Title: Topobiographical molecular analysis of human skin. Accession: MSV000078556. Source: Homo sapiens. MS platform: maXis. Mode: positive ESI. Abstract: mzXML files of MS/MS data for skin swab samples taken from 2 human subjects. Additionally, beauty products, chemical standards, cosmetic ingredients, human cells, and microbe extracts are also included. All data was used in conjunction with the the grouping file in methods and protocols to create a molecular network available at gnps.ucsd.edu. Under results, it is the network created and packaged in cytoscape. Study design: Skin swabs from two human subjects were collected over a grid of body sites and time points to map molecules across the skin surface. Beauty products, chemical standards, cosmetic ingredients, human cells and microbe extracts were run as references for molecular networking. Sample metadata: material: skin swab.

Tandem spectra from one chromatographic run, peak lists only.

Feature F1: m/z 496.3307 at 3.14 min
| m/z | rel. int. |
|---|---|
| 107.048 | 18 |
| 181.053 | 11 |
| 281.149 | 13 |
| 282.151 | 11 |
| 305.158 | 18 |
| 317.176 | 16 |
| 349.185 | 16 |
| 437.236 | 12 |
| 477.232 | 10 |
| 479.278 | 44 |
| 479.775 | 16 |
| 480.293 | 13 |
| 487.794 | 74 |
| 488.292 | 23 |
| 490.268 | 100 |
| 490.771 | 27 |
| 491.276 | 15 |
| 494.257 | 12 |

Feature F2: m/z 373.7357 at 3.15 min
| m/z | rel. int. |
|---|---|
| 133.085 | 59 |
| 144.076 | 20 |
| 155.100 | 11 |
| 166.091 | 56 |
| 177.112 | 44 |
| 188.103 | 58 |
| 199.125 | 16 |
| 210.116 | 55 |
| 221.138 | 32 |
| 232.130 | 56 |
| 254.142 | 28 |
| 265.164 | 15 |
| 276.155 | 17 |
| 351.201 | 14 |
| 362.223 | 49 |
| 362.724 | 100 |
| 363.225 | 43 |
| 371.236 | 31 |

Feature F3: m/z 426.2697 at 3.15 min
| m/z | rel. int. |
|---|---|
| 99.042 | 24 |
| 117.090 | 24 |
| 133.085 | 56 |
| 175.094 | 21 |
| 177.114 | 100 |
| 199.129 | 26 |
| 219.123 | 52 |
| 221.139 | 36 |
| 241.133 | 42 |
| 263.150 | 88 |
| 265.148 | 23 |
| 285.163 | 63 |
| 307.175 | 50 |
| 371.227 | 32 |
| 415.225 | 49 |
| 415.727 | 43 |
| 416.226 | 30 |
| 424.244 | 28 |

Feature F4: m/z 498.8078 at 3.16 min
| m/z | rel. int. |
|---|---|
| 151.097 | 13 |
| 155.070 | 18 |
| 177.110 | 13 |
| 199.098 | 15 |
| 283.174 | 14 |
| 287.148 | 14 |
| 337.108 | 13 |
| 349.183 | 14 |
| 393.210 | 19 |
| 437.238 | 18 |
| 479.278 | 60 |
| 479.778 | 32 |
| 487.786 | 46 |
| 488.291 | 47 |
| 490.268 | 100 |
| 490.771 | 49 |
| 491.272 | 21 |
| 497.301 | 13 |

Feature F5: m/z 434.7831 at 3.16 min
| m/z | rel. int. |
|---|---|
| 99.043 | 15 |
| 133.086 | 26 |
| 173.079 | 14 |
| 177.112 | 27 |
| 221.135 | 11 |
| 252.123 | 13 |
| 272.168 | 13 |
| 274.138 | 16 |
| 285.161 | 19 |
| 296.153 | 15 |
| 404.237 | 10 |
| 415.244 | 10 |
| 423.205 | 13 |
| 423.711 | 12 |
| 426.244 | 100 |
| 426.750 | 41 |
| 427.246 | 18 |
| 431.685 | 12 |

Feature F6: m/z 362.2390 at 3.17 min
| m/z | rel. int. |
|---|---|
| 124.080 | 18 |
| 133.085 | 91 |
| 146.093 | 14 |
| 155.098 | 17 |
| 163.074 | 13 |
| 168.102 | 16 |
| 177.112 | 100 |
| 178.118 | 15 |
| 199.125 | 80 |
| 221.138 | 89 |
| 241.140 | 22 |
| 243.151 | 29 |
| 265.164 | 38 |
| 309.188 | 14 |
| 326.233 | 43 |
| 340.208 | 15 |
| 347.183 | 12 |
| 360.207 | 13 |

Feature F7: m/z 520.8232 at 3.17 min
| m/z | rel. int. |
|---|---|
| 133.085 | 24 |
| 195.123 | 13 |
| 283.178 | 15 |
| 294.170 | 11 |
| 337.105 | 11 |
| 393.208 | 16 |
| 498.251 | 15 |
| 501.292 | 18 |
| 501.797 | 15 |
| 509.802 | 53 |
| 510.305 | 24 |
| 510.811 | 20 |
| 512.281 | 100 |
| 512.786 | 49 |
| 513.284 | 26 |
| 518.316 | 24 |
| 518.813 | 15 |
| 519.318 | 16 |

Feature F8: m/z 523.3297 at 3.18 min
| m/z | rel. int. |
|---|---|
| 133.084 | 32 |
| 177.113 | 18 |
| 261.128 | 16 |
| 272.158 | 12 |
| 294.171 | 10 |
| 349.181 | 17 |
| 393.207 | 18 |
| 419.230 | 11 |
| 423.205 | 12 |
| 477.235 | 10 |
| 498.253 | 12 |
| 512.281 | 100 |
| 512.784 | 75 |
| 513.285 | 36 |
| 520.264 | 50 |
| 520.794 | 87 |
| 521.297 | 53 |
| 521.789 | 13 |

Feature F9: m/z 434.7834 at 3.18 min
| m/z | rel. int. |
|---|---|
| 133.086 | 73 |
| 155.071 | 37 |
| 177.108 | 47 |
| 293.685 | 46 |
| 304.139 | 28 |
| 305.156 | 30 |
| 316.191 | 36 |
| 423.207 | 73 |
| 423.714 | 100 |
| 424.213 | 63 |
| 426.221 | 66 |
| 426.249 | 73 |
| 426.753 | 45 |
| 427.767 | 41 |
| 431.692 | 38 |
| 432.196 | 51 |
| 432.699 | 54 |
| 433.194 | 33 |

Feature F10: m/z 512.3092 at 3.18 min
| m/z | rel. int. |
|---|---|
| 89.059 | 8 |
| 111.044 | 7 |
| 133.085 | 11 |
| 155.067 | 6 |
| 177.110 | 6 |
| 243.126 | 7 |
| 261.129 | 10 |
| 287.151 | 6 |
| 305.157 | 14 |
| 349.185 | 6 |
| 393.208 | 8 |
| 490.267 | 6 |
| 501.290 | 100 |
| 501.792 | 47 |
| 502.289 | 10 |
| 509.805 | 73 |
| 510.307 | 37 |
| 510.807 | 9 |

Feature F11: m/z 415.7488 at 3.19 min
| m/z | rel. int. |
|---|---|
| 133.086 | 80 |
| 177.112 | 31 |
| 230.115 | 33 |
| 241.138 | 24 |
| 252.125 | 46 |
| 263.147 | 32 |
| 274.140 | 54 |
| 296.153 | 49 |
| 318.164 | 34 |
| 349.185 | 20 |
| 391.195 | 25 |
| 393.209 | 46 |
| 404.234 | 100 |
| 404.736 | 96 |
| 405.237 | 55 |
| 412.747 | 47 |
| 413.247 | 62 |
| 413.748 | 46 |

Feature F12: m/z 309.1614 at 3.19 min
| m/z | rel. int. |
|---|---|
| 107.049 | 6 |
| 121.042 | 5 |
| 122.062 | 5 |
| 127.090 | 5 |
| 179.122 | 5 |
| 209.139 | 5 |
| 234.100 | 5 |
| 248.090 | 6 |
| 253.043 | 5 |
| 254.931 | 6 |
| 269.009 | 5 |
| 284.094 | 5 |
| 289.805 | 6 |
| 291.134 | 100 |
| 292.136 | 6 |
| 293.151 | 7 |
| 306.206 | 6 |
| 307.146 | 6 |

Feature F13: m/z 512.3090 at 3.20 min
| m/z | rel. int. |
|---|---|
| 133.087 | 14 |
| 195.120 | 12 |
| 243.126 | 12 |
| 305.155 | 14 |
| 331.179 | 11 |
| 338.698 | 10 |
| 393.214 | 12 |
| 437.238 | 20 |
| 481.261 | 11 |
| 490.263 | 11 |
| 491.273 | 10 |
| 501.290 | 98 |
| 501.792 | 41 |
| 502.293 | 24 |
| 509.264 | 9 |
| 509.803 | 100 |
| 510.306 | 46 |
| 510.802 | 27 |

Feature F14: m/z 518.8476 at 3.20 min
| m/z | rel. int. |
|---|---|
| 91.047 | 9 |
| 111.043 | 10 |
| 133.088 | 13 |
| 177.112 | 9 |
| 199.099 | 9 |
| 261.131 | 12 |
| 349.186 | 9 |
| 393.208 | 10 |
| 419.226 | 10 |
| 437.237 | 21 |
| 501.290 | 29 |
| 501.792 | 19 |
| 509.803 | 46 |
| 510.306 | 47 |
| 510.809 | 9 |
| 512.283 | 100 |
| 512.784 | 41 |
| 513.290 | 20 |

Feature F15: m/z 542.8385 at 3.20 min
| m/z | rel. int. |
|---|---|
| 133.086 | 35 |
| 137.060 | 19 |
| 177.112 | 22 |
| 199.099 | 25 |
| 239.150 | 29 |
| 287.150 | 21 |
| 415.226 | 26 |
| 501.800 | 19 |
| 520.272 | 22 |
| 523.306 | 48 |
| 523.798 | 25 |
| 531.816 | 79 |
| 532.315 | 32 |
| 534.294 | 100 |
| 534.798 | 79 |
| 535.301 | 48 |
| 540.329 | 68 |
| 540.835 | 35 |

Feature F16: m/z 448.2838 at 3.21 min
| m/z | rel. int. |
|---|---|
| 133.086 | 30 |
| 155.069 | 14 |
| 177.111 | 35 |
| 241.135 | 15 |
| 252.125 | 12 |
| 263.150 | 20 |
| 349.184 | 16 |
| 393.211 | 13 |
| 415.250 | 13 |
| 416.255 | 13 |
| 423.189 | 12 |
| 437.236 | 100 |
| 437.740 | 41 |
| 438.238 | 35 |
| 445.215 | 13 |
| 445.752 | 39 |
| 446.252 | 38 |
| 446.752 | 18 |

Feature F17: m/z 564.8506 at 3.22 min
| m/z | rel. int. |
|---|---|
| 133.087 | 13 |
| 239.149 | 17 |
| 261.135 | 17 |
| 305.156 | 32 |
| 382.217 | 13 |
| 393.208 | 30 |
| 394.210 | 14 |
| 437.234 | 19 |
| 481.269 | 15 |
| 545.320 | 30 |
| 553.829 | 48 |
| 554.332 | 39 |
| 554.831 | 26 |
| 556.308 | 100 |
| 556.811 | 63 |
| 557.310 | 20 |
| 562.344 | 99 |
| 562.848 | 17 |

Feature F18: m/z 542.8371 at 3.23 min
| m/z | rel. int. |
|---|---|
| 133.087 | 10 |
| 177.112 | 16 |
| 239.150 | 7 |
| 261.130 | 12 |
| 349.182 | 8 |
| 393.209 | 16 |
| 437.233 | 16 |
| 520.765 | 9 |
| 523.306 | 19 |
| 523.806 | 20 |
| 531.816 | 67 |
| 532.320 | 29 |
| 534.296 | 100 |
| 534.796 | 42 |
| 535.298 | 23 |
| 540.330 | 36 |
| 540.832 | 28 |
| 541.332 | 12 |

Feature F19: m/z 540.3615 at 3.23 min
| m/z | rel. int. |
|---|---|
| 133.086 | 16 |
| 139.074 | 7 |
| 199.099 | 7 |
| 239.148 | 6 |
| 261.133 | 11 |
| 349.184 | 16 |
| 393.207 | 12 |
| 437.233 | 16 |
| 481.267 | 8 |
| 520.268 | 7 |
| 523.306 | 22 |
| 523.802 | 17 |
| 531.818 | 88 |
| 532.321 | 48 |
| 532.822 | 13 |
| 534.295 | 100 |
| 534.796 | 38 |
| 535.297 | 12 |

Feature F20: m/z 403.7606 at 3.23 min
| m/z | rel. int. |
|---|---|
| 133.086 | 40 |
| 177.111 | 11 |
| 188.104 | 10 |
| 210.119 | 10 |
| 232.130 | 13 |
| 254.145 | 9 |
| 263.153 | 10 |
| 285.162 | 11 |
| 384.235 | 31 |
| 384.740 | 17 |
| 392.745 | 36 |
| 393.207 | 13 |
| 393.250 | 14 |
| 395.227 | 100 |
| 395.731 | 46 |
| 396.232 | 10 |
| 401.766 | 10 |
| 402.220 | 12 |

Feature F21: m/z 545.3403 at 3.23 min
| m/z | rel. int. |
|---|---|
| 133.085 | 20 |
| 177.112 | 15 |
| 261.127 | 11 |
| 283.173 | 10 |
| 305.155 | 17 |
| 349.185 | 13 |
| 393.211 | 23 |
| 437.234 | 17 |
| 481.263 | 13 |
| 520.267 | 13 |
| 534.296 | 99 |
| 534.798 | 94 |
| 535.298 | 33 |
| 535.801 | 16 |
| 542.278 | 56 |
| 542.808 | 100 |
| 543.308 | 94 |
| 543.810 | 22 |

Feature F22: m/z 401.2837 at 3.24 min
| m/z | rel. int. |
|---|---|
| 133.086 | 24 |
| 188.101 | 21 |
| 221.137 | 28 |
| 232.129 | 20 |
| 276.155 | 21 |
| 285.159 | 20 |
| 382.219 | 23 |
| 384.233 | 56 |
| 385.235 | 20 |
| 391.233 | 21 |
| 392.749 | 100 |
| 393.212 | 37 |
| 393.252 | 44 |
| 393.713 | 28 |
| 394.218 | 19 |
| 395.227 | 99 |
| 395.728 | 47 |
| 399.242 | 26 |

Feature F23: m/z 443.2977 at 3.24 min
| m/z | rel. int. |
|---|---|
| 133.086 | 11 |
| 177.111 | 5 |
| 252.126 | 3 |
| 296.155 | 4 |
| 315.691 | 3 |
| 318.165 | 5 |
| 347.166 | 4 |
| 349.189 | 3 |
| 426.246 | 25 |
| 426.748 | 15 |
| 427.249 | 4 |
| 434.761 | 76 |
| 435.262 | 39 |
| 435.762 | 8 |
| 436.262 | 3 |
| 437.238 | 100 |
| 437.739 | 31 |
| 438.242 | 8 |

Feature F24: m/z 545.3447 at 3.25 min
| m/z | rel. int. |
|---|---|
| 133.086 | 99 |
| 155.070 | 28 |
| 177.112 | 28 |
| 181.049 | 69 |
| 195.122 | 25 |
| 287.148 | 34 |
| 294.167 | 19 |
| 343.103 | 53 |
| 349.185 | 19 |
| 501.293 | 21 |
| 534.298 | 97 |
| 534.799 | 82 |
| 535.295 | 29 |
| 535.796 | 26 |
| 542.279 | 43 |
| 542.808 | 100 |
| 543.307 | 86 |
| 543.815 | 45 |

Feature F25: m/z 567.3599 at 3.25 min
| m/z | rel. int. |
|---|---|
| 133.087 | 21 |
| 177.112 | 9 |
| 239.151 | 8 |
| 283.174 | 8 |
| 287.150 | 7 |
| 327.204 | 8 |
| 349.183 | 11 |
| 393.210 | 8 |
| 437.238 | 8 |
| 545.309 | 7 |
| 545.819 | 7 |
| 556.309 | 100 |
| 556.810 | 64 |
| 557.312 | 20 |
| 564.292 | 32 |
| 564.821 | 85 |
| 565.322 | 57 |
| 565.821 | 22 |

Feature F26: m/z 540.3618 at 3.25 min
| m/z | rel. int. |
|---|---|
| 133.087 | 23 |
| 181.050 | 50 |
| 185.082 | 17 |
| 239.147 | 21 |
| 343.100 | 38 |
| 349.179 | 28 |
| 373.193 | 14 |
| 393.210 | 23 |
| 437.236 | 16 |
| 523.309 | 16 |
| 523.807 | 27 |
| 527.173 | 25 |
| 531.818 | 60 |
| 532.319 | 63 |
| 532.819 | 22 |
| 534.296 | 100 |
| 534.799 | 55 |
| 535.300 | 23 |

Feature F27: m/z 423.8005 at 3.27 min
| m/z | rel. int. |
|---|---|
| 133.085 | 14 |
| 177.112 | 8 |
| 210.116 | 5 |
| 221.139 | 5 |
| 232.128 | 4 |
| 243.150 | 5 |
| 254.143 | 5 |
| 265.165 | 4 |
| 406.249 | 34 |
| 406.752 | 13 |
| 407.252 | 5 |
| 414.763 | 100 |
| 415.225 | 6 |
| 415.264 | 36 |
| 415.766 | 10 |
| 417.240 | 83 |
| 417.742 | 30 |
| 418.243 | 5 |

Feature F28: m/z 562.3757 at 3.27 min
| m/z | rel. int. |
|---|---|
| 133.086 | 22 |
| 199.096 | 9 |
| 217.104 | 8 |
| 305.155 | 12 |
| 349.184 | 9 |
| 393.210 | 12 |
| 437.238 | 19 |
| 481.265 | 9 |
| 525.281 | 7 |
| 545.316 | 25 |
| 545.819 | 10 |
| 553.831 | 100 |
| 554.332 | 55 |
| 554.834 | 19 |
| 555.336 | 7 |
| 556.309 | 100 |
| 556.810 | 52 |
| 557.312 | 18 |

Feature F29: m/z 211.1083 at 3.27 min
| m/z | rel. int. |
|---|---|
| 105.033 | 37 |
| 106.036 | 4 |
| 149.060 | 100 |
| 150.064 | 12 |

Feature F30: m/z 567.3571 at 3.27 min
| m/z | rel. int. |
|---|---|
| 133.085 | 14 |
| 177.113 | 7 |
| 217.105 | 10 |
| 261.132 | 6 |
| 305.156 | 7 |
| 349.185 | 16 |
| 375.198 | 5 |
| 393.212 | 18 |
| 437.237 | 18 |
| 481.266 | 4 |
| 542.781 | 6 |
| 556.308 | 82 |
| 556.811 | 62 |
| 557.312 | 28 |
| 564.292 | 38 |
| 564.820 | 100 |
| 565.322 | 72 |
| 565.824 | 30 |
